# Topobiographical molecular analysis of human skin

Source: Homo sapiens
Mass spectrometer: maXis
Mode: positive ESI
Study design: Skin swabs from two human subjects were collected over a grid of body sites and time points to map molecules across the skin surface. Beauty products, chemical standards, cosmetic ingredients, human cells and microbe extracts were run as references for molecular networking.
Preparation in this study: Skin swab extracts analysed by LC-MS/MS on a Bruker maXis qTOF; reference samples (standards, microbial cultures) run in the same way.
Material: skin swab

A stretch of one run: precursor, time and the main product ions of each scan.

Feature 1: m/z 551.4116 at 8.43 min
m/z          intensité
115.0721     71
117.0904     110
173.1557     280
175.1282     76
231.1934     138
233.1744     80
243.1734     86
289.2284     91
302.2310     67
469.9191     76
539.6984     73
539.9152     337
540.4153     598
540.9218     214
541.4213     71
542.3906     309
542.8923     95
543.3992     114
548.4291     298
548.9262     598
549.4263     263
551.4050     999

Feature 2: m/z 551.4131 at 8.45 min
m/z          intensité
115.1114     184
117.0908     60
173.1537     314
175.1327     72
214.1525     120
231.1957     144
232.1978     59
233.1714     81
243.1782     74
269.7203     99
272.1994     113
539.9145     406
540.4142     305
540.9155     181
541.4147     86
542.3895     272
542.8897     331
543.3898     150
548.4280     500
548.9288     509
549.4315     291
551.4057     999

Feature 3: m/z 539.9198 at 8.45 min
m/z          intensité
115.1104     166
117.0911     151
173.1526     519
175.1333     128
214.1544     267
231.1975     205
233.1667     290
241.2021     201
243.1687     151
269.7225     337
270.2207     124
289.2363     143
291.2118     143
301.2167     143
327.7588     170
328.2665     101
330.2218     105
347.2793     112
356.7769     147
405.3179     155
531.4055     132
539.9120     999

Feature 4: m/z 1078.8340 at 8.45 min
m/z          intensité
117.0952     608
158.9657     413
173.1530     999
189.1460     500
231.2006     587
233.1759     717
289.2397     282
437.8059     413
523.3789     478
706.1489     565
811.6603     478
894.1559     413
897.6193     413
1032.8274    413
1048.7405    478
1062.8051    369
1063.7949    282
1070.5538    348

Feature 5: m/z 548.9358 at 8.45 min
m/z          intensité
115.1113     114
116.1153     99
117.0922     139
173.1534     375
175.1310     103
231.1949     90
233.1763     99
241.1986     72
269.7236     151
270.2169     94
272.1981     91
289.2318     82
298.7445     110
301.2198     78
327.7611     78
539.9132     999
540.4156     561
540.9175     253
541.4197     90
542.3908     300
542.8900     243
548.9291     813

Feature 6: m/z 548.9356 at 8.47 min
m/z          intensité
115.1118     173
117.0912     78
173.1535     357
174.1588     76
175.1344     122
231.1954     215
233.1755     69
243.1796     66
269.7197     100
272.1969     76
289.2355     83
298.7393     120
301.2134     69
347.2802     62
539.9121     924
540.4162     560
540.9148     202
541.4191     85
542.3880     313
542.8897     330
543.3934     102
548.9290     999

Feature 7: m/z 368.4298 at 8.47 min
m/z          intensité
129.9886     77
185.8927     69
196.1356     80
324.3219     73
349.2056     87
366.1385     288
368.4244     999

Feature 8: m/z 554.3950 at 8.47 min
m/z          intensité
115.1123     62
117.0888     59
173.1510     126
175.1339     54
214.1525     136
231.1935     103
243.1794     91
272.1943     82
289.2331     65
301.2138     57
301.7241     59
387.2712     75
503.3646     58
542.3933     187
542.8912     301
543.3923     125
543.8934     122
550.9045     541
551.4045     999
551.9081     828
552.4075     218
554.3868     566

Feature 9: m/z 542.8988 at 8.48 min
m/z          intensité
115.1117     423
117.0904     225
173.1535     999
174.1565     146
175.1321     212
214.1543     214
231.1956     398
232.1972     155
233.1766     271
243.1760     398
269.7198     123
270.2163     362
272.1973     166
272.6974     200
289.2395     209
291.2172     173
298.7433     134
365.2895     132
539.9161     473
540.4161     526
540.9158     223
542.8927     173

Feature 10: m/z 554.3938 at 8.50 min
m/z          intensité
115.1125     142
173.1533     165
174.1552     72
175.1337     67
186.1225     46
214.1547     147
231.1938     114
233.1747     44
272.1996     119
272.7002     72
359.7578     60
369.2611     52
387.2675     65
542.3909     327
542.8922     257
543.3907     100
543.8986     93
550.9084     690
551.4081     999
551.9069     824
552.4080     307
554.3861     492

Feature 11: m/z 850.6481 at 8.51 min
m/z          intensité
115.0715     146
115.1114     416
117.0909     354
118.0961     283
159.1353     121
173.1534     999
174.1559     166
175.1324     266
231.1946     749
232.1942     133
233.1799     200
249.2064     171
289.2354     545
291.2161     233
309.2737     175
319.2466     162
347.2783     304
407.3065     166
465.3583     196
697.4888     129
773.5545     129
849.1239     158

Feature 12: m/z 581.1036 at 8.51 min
m/z          intensité
115.1122     415
117.0898     377
173.1531     622
175.1332     381
214.1565     234
231.1977     245
233.1743     633
241.1950     275
243.1769     260
269.7174     498
270.2185     283
289.2369     253
298.7392     302
299.2464     207
301.2220     215
327.7619     343
385.8093     324
437.6747     173
472.8663     207
578.7753     999
579.1015     780
579.4413     769

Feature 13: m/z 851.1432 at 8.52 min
m/z          intensité
115.1119     226
117.0902     234
173.1538     999
175.1335     251
231.1948     887
232.2003     209
233.1773     114
249.2077     140
289.2379     486
290.2391     209
291.2157     187
347.2807     262
348.2801     140
349.2561     179
365.2898     131
405.3198     151
465.3416     151
581.4272     114
619.9464     120
697.5148     165
848.6063     117
851.1335     385

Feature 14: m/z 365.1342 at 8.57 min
m/z          intensité
158.9633     34
184.0730     28
243.0980     45
244.0968     31
280.9418     29
365.1371     999

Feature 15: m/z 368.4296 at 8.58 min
m/z          intensité
184.0758     54
324.3256     67
327.0793     46
347.2396     46
365.1401     41
366.1347     161
368.4256     999

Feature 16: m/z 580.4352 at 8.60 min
m/z          intensité
115.1112     432
117.0909     514
173.1541     999
175.1323     231
214.1531     356
231.1955     420
233.1739     711
243.1755     358
269.7203     573
270.2210     257
272.1954     234
289.2367     223
291.2165     245
298.7386     302
301.2178     268
328.2629     237
356.7799     251
380.9472     279
577.4509     251
577.9469     356
578.4572     271
578.7759     985

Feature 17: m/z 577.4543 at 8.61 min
m/z          intensité
115.1118     246
117.0911     293
173.1523     535
175.1312     272
214.1571     143
231.1954     187
233.1754     448
243.1783     180
269.7179     335
272.1967     384
289.2362     204
291.2170     171
298.7397     213
301.2203     155
327.7633     134
328.2569     117
330.2357     115
568.9348     595
569.4374     187
570.4307     115
571.9158     125
577.4485     999

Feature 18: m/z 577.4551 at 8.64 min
m/z          intensité
115.1116     218
117.0903     159
173.1525     281
175.1313     116
214.1535     94
231.1965     126
233.1739     300
243.1742     91
269.7195     185
270.2199     105
289.2358     107
291.2160     138
298.7406     122
299.2440     96
301.2167     128
327.7638     85
385.8013     104
568.9333     471
569.4352     314
569.9360     156
571.4097     152
577.4474     999

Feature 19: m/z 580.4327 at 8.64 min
m/z          intensité
115.1116     335
117.0912     282
173.1535     573
175.1329     231
231.1946     213
233.1752     323
243.1760     178
269.7176     344
272.1974     202
289.2399     145
298.7396     150
330.2375     138
568.9323     347
569.4354     386
569.9319     253
571.4130     249
571.9094     199
577.4476     587
577.9467     743
578.4512     351
578.7738     384
580.4279     999

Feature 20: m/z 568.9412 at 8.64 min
m/z          intensité
115.1122     281
117.0909     582
159.1407     164
173.1530     621
174.1476     273
175.1325     554
203.1636     262
204.1549     324
231.1946     386
232.1813     226
233.1750     999
241.1951     203
262.1920     511
269.7204     293
272.1939     187
289.2379     219
291.2168     269
298.7429     230
347.2758     226
349.2552     316
356.7828     187
566.7612     183

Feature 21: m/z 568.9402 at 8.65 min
m/z          intensité
115.1114     439
117.0907     611
173.1532     999
175.1324     745
176.1357     182
203.1622     292
214.1511     240
231.1948     635
232.1885     460
233.1742     872
243.1768     302
251.1825     209
269.7181     632
270.2181     192
289.2361     288
291.2158     714
298.7364     364
309.2241     168
327.7585     312
349.2569     367
405.3223     216
483.3662     175

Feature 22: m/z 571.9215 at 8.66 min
m/z          intensité
115.0736     233
115.1135     549
117.0910     781
173.1539     999
175.1318     993
214.1541     495
231.1961     531
232.1900     227
233.1744     838
243.1756     295
269.7198     441
270.2247     358
270.7122     260
272.1955     358
289.2350     239
291.2153     248
298.7393     337
301.2170     265
568.9330     513
569.4364     587
569.9351     447
571.9160     253

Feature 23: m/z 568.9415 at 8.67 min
m/z          intensité
115.1124     215
117.0925     458
173.1540     999
175.1323     371
231.1963     228
232.1878     148
233.1747     517
234.1747     107
241.2003     108
262.1938     123
269.7201     318
270.2230     138
289.2390     156
291.2148     217
298.7426     246
299.2405     172
327.7638     192
328.2654     143
349.2617     115
405.3284     136
406.3382     102
463.3526     103

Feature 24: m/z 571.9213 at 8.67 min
m/z          intensité
115.1118     331
117.0912     704
159.1408     226
173.1532     999
174.1571     182
175.1334     503
203.1620     216
214.1558     316
231.1962     753
233.1745     917
243.1756     298
269.7213     424
272.1964     280
272.7072     200
289.2370     270
291.2164     411
298.7390     293
327.7586     398
568.9343     544
569.4368     521
569.9379     462
571.9138     247

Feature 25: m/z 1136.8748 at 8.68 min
m/z          intensité
101.0966     46
115.1064     49
173.1483     73
174.1596     53
231.1962     69
233.1851     44
275.2227     44
346.2175     44
563.4671     42
873.0846     40
876.1571     49
927.5228     44
973.4601     46
1000.5931    51
1054.9830    42
1134.8689    42
1136.8596    999

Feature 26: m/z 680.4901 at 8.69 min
m/z          intensité
111.0830     86
147.1179     139
250.9656     93
251.0453     136
255.2293     80
327.0790     289
328.0831     153
330.8944     80
337.1120     149
338.1075     113
365.1373     312
366.1360     153
383.1382     587
439.2040     441
440.2073     159
495.2708     246
496.2629     275
589.7467     80
608.3787     110
663.4545     999
664.4548     637
665.4613     202

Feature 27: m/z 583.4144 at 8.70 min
m/z          intensité
115.1121     187
117.0910     193
173.1538     409
214.1532     180
231.1962     183
233.1752     216
243.1761     148
269.7182     206
272.1972     216
298.7407     153
301.2174     197
327.7610     126
571.9121     154
578.7770     294
579.1085     214
579.4428     181
579.9235     508
580.4275     999
580.7607     437
580.9285     387
581.0939     256
581.4303     207

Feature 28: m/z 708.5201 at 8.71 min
m/z          intensité
117.0899     172
184.0757     114
215.1409     84
270.2171     73
311.2353     79
327.0758     309
365.1359     198
366.1401     125
367.2624     76
383.1384     562
439.2034     641
440.2072     117
441.2039     84
495.2661     265
496.2765     218
607.3922     157
663.4496     999
664.4545     571
665.4528     93
704.8284     76
705.5885     96
708.5101     769

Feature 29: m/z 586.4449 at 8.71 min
m/z          intensité
115.1117     236
117.0913     270
173.1531     491
231.1974     199
233.1748     487
243.1743     326
269.7195     535
272.1954     265
298.7399     405
301.2190     244
578.7727     978
579.1104     562
579.4418     371
579.7755     214
580.4271     787
580.7617     999
581.0947     439
581.4269     207
582.9025     217
583.4075     204
584.4502     609
584.7821     587

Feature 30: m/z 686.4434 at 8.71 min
m/z          intensité
132.9932     104
135.1179     109
159.0032     114
184.8936     109
202.8663     135
244.1679     135
289.1009     99
327.0752     130
329.0954     104
343.8610     99
385.1504     99
425.3000     99
427.3032     99
433.3576     120
477.2918     135
494.3333     114
582.4157     99
582.9100     99
603.1891     125
608.4075     104
666.4410     130
686.4397     999
